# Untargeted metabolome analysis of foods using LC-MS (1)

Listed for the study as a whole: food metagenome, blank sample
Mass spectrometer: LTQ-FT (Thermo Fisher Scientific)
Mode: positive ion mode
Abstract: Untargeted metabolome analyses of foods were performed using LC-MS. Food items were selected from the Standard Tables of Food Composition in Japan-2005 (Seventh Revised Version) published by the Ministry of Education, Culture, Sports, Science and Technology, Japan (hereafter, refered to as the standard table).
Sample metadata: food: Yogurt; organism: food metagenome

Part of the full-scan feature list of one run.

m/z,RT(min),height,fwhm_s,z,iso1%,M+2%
966.135,48.82,1.6e5,19,-,-,-
1052.114,48.82,1.5e5,17,-,-,-
965.734,48.82,1.0e5,29,-,-,-
1073.814,48.82,8.7e4,19,-,-,-
1286.693,48.82,7.7e4,42,-,-,-
1122.352,48.82,7.5e4,29,-,-,-
1077.723,48.82,7.3e4,12,2,77,-
1063.813,48.82,6.2e4,25,-,-,-
1336.493,48.82,6.2e4,36,-,-,-
1051.477,48.85,2.9e5,21,-,-,-
1052.023,48.85,2.5e5,29,-,-,-
1379.758,48.85,2.0e5,21,-,-,-
1192.886,48.85,1.6e5,42,2,142,-
1072.926,48.85,1.4e5,19,-,-,-
1292.668,48.85,1.3e5,16,-,-,-
997.487,48.85,1.2e5,12,2,105,-
963.937,48.85,1.2e5,29,3,185,-
1051.296,48.85,9.0e4,16,-,-,-
955.112,48.85,8.8e4,19,-,-,-
1053.662,48.85,8.4e4,8,-,-,-
1196.284,48.85,7.9e4,12,2,83,-
628.342,48.85,7.0e4,20,2,73,-
1293.070,48.88,2.9e5,17,1,25,-
1285.473,48.88,2.9e5,25,-,-,-
1156.523,48.88,2.5e5,19,2,98,-
1292.870,48.88,2.5e5,14,1,53,-
1157.124,48.88,2.4e5,19,-,-,-
1207.292,48.88,2.3e5,13,-,-,-
964.188,48.88,2.1e5,18,-,-,-
1157.327,48.88,1.7e5,10,1,70,-
992.941,48.88,1.7e5,14,-,-,-
1355.725,48.88,1.7e5,12,1,84,-
964.020,48.88,1.7e5,33,-,-,-
1051.728,48.88,1.5e5,12,-,-,-
690.535,48.88,1.5e5,12,-,-,-
613.811,48.88,1.5e5,12,-,-,-
1052.207,48.88,1.4e5,23,-,-,-
1053.387,48.88,1.3e5,32,-,-,-
1156.421,48.88,1.2e5,23,-,-,-
1053.478,48.88,1.2e5,21,-,-,-
